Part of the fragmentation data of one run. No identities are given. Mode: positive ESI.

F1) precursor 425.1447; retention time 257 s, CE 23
Top: 365.193
Mid: 295.008
Low: 249.003 281.137 369.152

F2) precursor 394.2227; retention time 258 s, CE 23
Top: 93.084 209.118 249.992 345.274 376.846

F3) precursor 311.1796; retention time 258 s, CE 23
Top: 52.919 91.054 121.147 144.854 161.096 201.092 217.840 281.298

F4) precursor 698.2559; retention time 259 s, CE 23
Top: 295.103 369.122
High: 95.119 99.858 122.875 219.753 239.095 276.114 282.924 290.202 360.966 399.138 440.923 648.027

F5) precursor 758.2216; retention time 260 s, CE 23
Top: 299.062
High: 355.070 359.028 415.036 429.089 503.108
Mid: 149.045 221.085 239.095 281.052 673.316
Low: 80.948 129.043 167.055 211.816 225.043 295.106 341.018 445.732 446.698 564.708 758.222

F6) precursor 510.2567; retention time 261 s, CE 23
Top: 510.257
Mid: 184.073
Low: 71.078 76.006 80.936 117.026 149.076 167.980 185.077 186.078 279.101 449.205

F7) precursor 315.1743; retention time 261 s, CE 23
Top: 123.074 315.174

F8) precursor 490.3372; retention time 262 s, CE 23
Top: 349.274
Low: 103.117 116.975 118.118 148.055 195.003 239.101 257.227 318.280 350.278 447.238

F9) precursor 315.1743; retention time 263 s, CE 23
Top: 298.310
High: 60.044
Mid: 74.762 90.226 178.895 187.448 254.675

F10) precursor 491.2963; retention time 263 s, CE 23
Top: 350.277
Mid: 174.856 201.811 299.908

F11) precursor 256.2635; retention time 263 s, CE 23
Top: 256.263

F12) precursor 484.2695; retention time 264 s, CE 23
Top: 484.275
Mid: 52.021 56.948 89.060 133.086 209.229 228.161 300.059 346.286

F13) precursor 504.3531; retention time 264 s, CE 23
Top: 363.289 461.197
High: 443.188
Mid: 54.915 102.128 110.006 110.870 230.862 299.062 300.064 477.317

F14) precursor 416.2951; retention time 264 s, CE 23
Top: 104.876 168.870 217.177
High: 281.811

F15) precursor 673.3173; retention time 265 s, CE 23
Top: 673.316
Mid: 481.181 555.254
Low: 202.089 387.175 439.170 453.186 499.191 556.255 599.244 655.307

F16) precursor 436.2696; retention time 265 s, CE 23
Top: 57.998 68.086 93.095 151.149 154.903 208.779

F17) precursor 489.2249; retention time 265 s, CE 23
Top: 489.224
Mid: 164.008 446.236
Low: 52.047 120.966 327.080 445.232

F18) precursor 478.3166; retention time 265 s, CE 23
Top: 337.273
High: 80.049 114.869

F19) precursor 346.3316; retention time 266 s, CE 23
Top: 346.331
Low: 298.310

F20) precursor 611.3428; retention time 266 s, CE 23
Top: 355.070 356.070
High: 295.009 313.019
Mid: 184.073 221.084 223.024 239.095 249.003 267.014 323.076 369.082 379.139 490.057
Low: 65.932 215.949 240.096 299.061 305.066 341.086 357.066 416.036

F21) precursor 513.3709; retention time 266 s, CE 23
Top: 184.073
High: 513.371
Mid: 104.107
Low: 164.008 470.235 495.360 496.395

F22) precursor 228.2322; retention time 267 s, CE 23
Top: 228.232

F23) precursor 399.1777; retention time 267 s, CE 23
Top: 399.178
Mid: 296.295
Low: 77.925 134.118 199.073 205.087 208.112 240.780 299.162

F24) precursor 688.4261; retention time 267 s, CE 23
Top: 313.019 369.081 433.085
High: 89.060 102.128 295.009 298.951 357.069 358.065 425.143 431.086 448.746 531.408 531.697
Mid: 77.032 234.068 459.736

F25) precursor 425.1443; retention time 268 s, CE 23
Top: 365.193
High: 223.023 249.003 295.008
Mid: 267.013
Low: 281.136 313.019

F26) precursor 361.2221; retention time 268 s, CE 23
Top: 81.070 105.070 202.066 203.180
High: 52.994 63.963 91.054 133.101 147.116 156.127 177.791 263.838 318.949

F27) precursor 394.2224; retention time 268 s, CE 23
Top: 202.066
High: 54.017 56.069 62.032 122.033 161.034

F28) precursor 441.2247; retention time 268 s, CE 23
Top: 441.224
Low: 57.063 62.982 84.944 138.019 147.034 189.948 258.886 408.931

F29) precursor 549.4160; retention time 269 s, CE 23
Top: 507.248
High: 164.009 184.073 506.238
Mid: 92.002 120.966 201.906 203.071 384.881 387.289 409.271 416.855 466.485

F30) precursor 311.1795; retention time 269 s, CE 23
Top: 91.054 105.070 311.180
High: 62.043 214.790 217.848 231.146 248.106

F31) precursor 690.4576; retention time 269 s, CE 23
Top: 371.088 572.227
High: 111.962 139.984 259.170

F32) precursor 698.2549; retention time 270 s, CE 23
Top: 295.103 369.121
High: 239.095 372.927 384.785 572.270 638.453 654.325

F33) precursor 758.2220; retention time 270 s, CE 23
Top: 299.062
High: 281.051 355.070 359.028 415.036 429.089 503.107
Mid: 149.045 167.056 221.085 239.095 341.019 673.318
Low: 80.948 225.044 410.927 430.091 563.073 674.322 758.225

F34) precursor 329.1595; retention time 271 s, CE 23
Top: 129.018 157.013 310.311 311.314
High: 59.082 66.920 92.069 151.112 241.291

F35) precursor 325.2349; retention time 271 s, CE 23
Top: 325.235
Low: 57.070 74.025 97.101 151.197 154.982 233.227 271.969

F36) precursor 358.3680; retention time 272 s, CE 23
Top: 358.368

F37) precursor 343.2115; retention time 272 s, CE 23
Top: 133.145 174.015 303.942

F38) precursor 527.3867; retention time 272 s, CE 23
Top: 184.073
Mid: 387.289 484.251 527.387
Low: 164.008 386.277

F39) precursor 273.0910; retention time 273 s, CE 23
Top: 273.091
Low: 129.018

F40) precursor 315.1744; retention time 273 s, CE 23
Top: 74.015 88.926 297.221
High: 52.996 198.890 255.210

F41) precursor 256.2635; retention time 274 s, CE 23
Top: 256.263

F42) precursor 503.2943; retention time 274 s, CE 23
Top: 460.251 503.293
High: 164.008
Mid: 120.966 299.062 362.277 363.290 415.037 459.250
Low: 149.045 155.118 167.055 281.051 340.292

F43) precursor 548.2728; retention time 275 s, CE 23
Top: 548.272
Low: 124.160 125.932 142.185 164.008 167.980 184.073 185.077 222.805 273.926 342.038 400.804 487.221 505.231

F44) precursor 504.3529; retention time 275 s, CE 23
Top: 363.289
Low: 164.009 205.195 271.243 364.293 416.039 461.254

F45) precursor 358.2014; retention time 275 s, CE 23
Top: 358.368

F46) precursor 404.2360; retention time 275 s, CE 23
Top: 79.893 112.976 229.116 246.264

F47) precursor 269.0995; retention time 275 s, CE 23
Top: 269.099
Low: 139.002 157.013

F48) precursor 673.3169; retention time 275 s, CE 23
Top: 673.316
Mid: 481.181 555.254
Low: 86.047 110.096 120.839 133.086 142.027 201.881 261.108 313.101 373.733 439.169 453.185 499.190 526.569 533.274 599.244 655.305

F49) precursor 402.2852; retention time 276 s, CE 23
Top: 340.359 366.354

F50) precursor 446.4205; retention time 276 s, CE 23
Top: 446.422
Low: 99.040 141.158 196.210 280.703 322.016 350.113 360.029 384.364 392.278 429.146

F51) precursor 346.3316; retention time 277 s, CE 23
Top: 346.331
Low: 298.310

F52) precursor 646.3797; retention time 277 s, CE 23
Top: 184.074
High: 70.049 115.856 241.304 466.236 515.821 591.709
Mid: 192.188

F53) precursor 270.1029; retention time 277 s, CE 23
Top: 270.103
Low: 139.003

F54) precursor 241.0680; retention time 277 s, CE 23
Top: 241.068
Mid: 195.060 215.111 232.815

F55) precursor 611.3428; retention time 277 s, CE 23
Top: 355.070 356.070
Mid: 239.095 295.008 299.063 313.019 357.068
Low: 167.056 184.073 194.181 221.085 227.073 240.095 249.003 267.014 300.062 323.077 369.083 416.038 441.476 490.053 550.193

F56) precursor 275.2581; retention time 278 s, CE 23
Top: 111.896 139.904 184.155 189.862

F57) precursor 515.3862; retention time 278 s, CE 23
Top: 184.073
Mid: 515.386
Low: 497.375

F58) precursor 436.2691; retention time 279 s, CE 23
Top: 88.022 102.938 118.015 127.012 155.983 252.894 350.826

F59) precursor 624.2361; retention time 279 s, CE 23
Top: 184.073
Mid: 131.173 185.077 202.066 221.085 229.733 239.038 239.094 261.903 444.256 476.002 487.214 530.625 568.258 608.522 617.198

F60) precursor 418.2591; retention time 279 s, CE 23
Top: 73.899 112.109 180.816 200.935 247.922 325.682 336.235 361.372 405.880

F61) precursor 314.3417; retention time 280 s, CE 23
Top: 314.342
Low: 314.279

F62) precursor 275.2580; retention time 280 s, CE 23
Top: 73.977 89.596 113.130 181.877 198.742 203.654 220.449

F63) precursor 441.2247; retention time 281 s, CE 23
Top: 441.225
Low: 51.004 91.071 108.038 148.964

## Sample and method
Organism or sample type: Homo sapiens
MS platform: Thermo Orbitrap Exploris 240
Treatment: HCMV infection (TB40/E-GFP)
Time: 72 hours post infection
Strain: HFF-hTERT fibroblasts
Material: cultured fibroblast cells
This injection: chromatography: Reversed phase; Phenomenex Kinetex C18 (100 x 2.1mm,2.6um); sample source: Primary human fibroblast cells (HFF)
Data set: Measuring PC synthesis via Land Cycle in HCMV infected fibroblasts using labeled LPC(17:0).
